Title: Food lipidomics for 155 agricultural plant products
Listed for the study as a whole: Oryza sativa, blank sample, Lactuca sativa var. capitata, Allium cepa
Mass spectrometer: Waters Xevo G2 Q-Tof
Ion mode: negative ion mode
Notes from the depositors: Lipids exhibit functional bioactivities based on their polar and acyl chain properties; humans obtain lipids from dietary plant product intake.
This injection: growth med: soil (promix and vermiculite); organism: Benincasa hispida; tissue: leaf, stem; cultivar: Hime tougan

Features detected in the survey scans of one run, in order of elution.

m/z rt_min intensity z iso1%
937.541 8.83 4.8e2 - -
146.965 8.83 2.4e2 - -
121.042 8.83 2.0e2 - -
322.712 8.84 3.1e2 - -
696.475 8.84 2.4e2 - -
101.937 8.85 2.2e2 - -
951.523 8.85 4.6e2 - -
320.725 8.85 2.4e2 - -
107.027 8.86 5.0e2 - -
670.450 8.86 3.3e2 - -
134.039 8.87 3.4e2 - -
694.448 8.87 2.8e2 - -
734.472 8.87 2.2e2 - -
243.899 8.88 4.1e2 - -
101.934 8.88 3.0e2 - -
756.442 8.88 2.7e2 - -
127.051 8.88 2.0e2 - -
763.758 8.88 4.1e2 - -
142.884 8.88 3.7e2 - -
322.723 8.88 2.3e2 - -
125.035 8.88 2.1e2 - -
754.434 8.88 2.2e2 - -
938.547 8.90 2.4e2 - -
322.714 8.90 3.7e2 - -
146.964 8.90 2.8e2 - -
162.843 8.90 2.4e2 - -
696.477 8.90 2.3e2 - -
159.981 8.90 3.8e2 - -
320.715 8.90 3.7e2 - -
243.901 8.91 4.8e2 - -
137.034 8.91 2.8e2 - -
733.447 8.91 2.1e2 - -
763.749 8.92 4.4e2 - -
150.066 8.92 2.3e2 - -
139.008 8.92 2.1e2 - -
299.202 8.93 5.7e2 - -
670.456 8.93 4.9e2 - -
778.433 8.93 3.0e2 - -
197.811 8.93 6.4e2 - -
106.042 8.93 2.8e2 - -
756.457 8.93 2.4e2 - -
187.944 8.94 2.3e2 - -
694.457 8.95 4.5e2 - -
134.041 8.95 2.7e2 - -
696.467 8.95 2.2e2 - -
937.535 8.96 3.3e2 - -
136.051 8.96 2.5e2 - -
201.961 8.96 2.1e2 - -
672.471 8.96 3.7e2 - -
732.457 8.96 2.4e2 - -
734.456 8.96 2.1e2 - -
171.071 8.97 2.3e2 - -
107.026 8.98 2.0e2 - -
201.805 8.98 2.2e2 - -
695.466 8.99 6.8e2 - -
696.460 8.99 3.7e2 - -
691.446 8.99 3.1e2 - -
698.490 8.99 3.0e2 - -
137.030 8.99 2.3e2 - -
953.515 9.00 2.8e2 - -
937.534 9.00 6.5e2 - -
756.445 9.00 2.7e2 - -
144.881 9.01 3.9e2 - -
257.819 9.02 2.9e2 - -
694.468 9.02 3.8e2 - -
121.045 9.02 3.1e2 - -
123.058 9.02 3.0e2 - -
734.468 9.02 2.3e2 - -
199.808 9.03 6.1e2 - -
195.810 9.03 5.2e2 - -
219.850 9.03 3.7e2 - -
697.480 9.03 3.4e2 - -
670.458 9.04 6.0e2 - -
221.845 9.04 2.6e2 - -
734.453 9.04 2.5e2 - -
142.883 9.04 3.8e2 - -
951.523 9.04 2.1e2 - -
148.051 9.04 2.0e2 - -
106.041 9.05 3.6e2 - -
324.717 9.06 2.0e2 - -
672.480 9.06 2.6e2 - -
696.469 9.06 4.6e2 - -
102.933 9.06 2.9e2 - -
219.851 9.07 2.1e2 - -
293.178 9.08 2.5e2 - -
694.453 9.08 3.2e2 - -
144.885 9.09 5.4e2 - -
732.453 9.09 2.9e2 - -
729.417 9.09 2.7e2 - -
695.464 9.09 4.9e2 - -
951.513 9.09 3.5e2 - -
754.436 9.09 2.7e2 - -
182.864 9.09 2.6e2 - -
138.020 9.09 2.3e2 - -
299.206 9.10 6.4e2 - -
144.879 9.10 5.7e2 - -
255.823 9.10 2.6e2 - -
670.453 9.11 5.5e2 - -
734.476 9.11 2.5e2 - -
693.460 9.11 5.7e2 - -
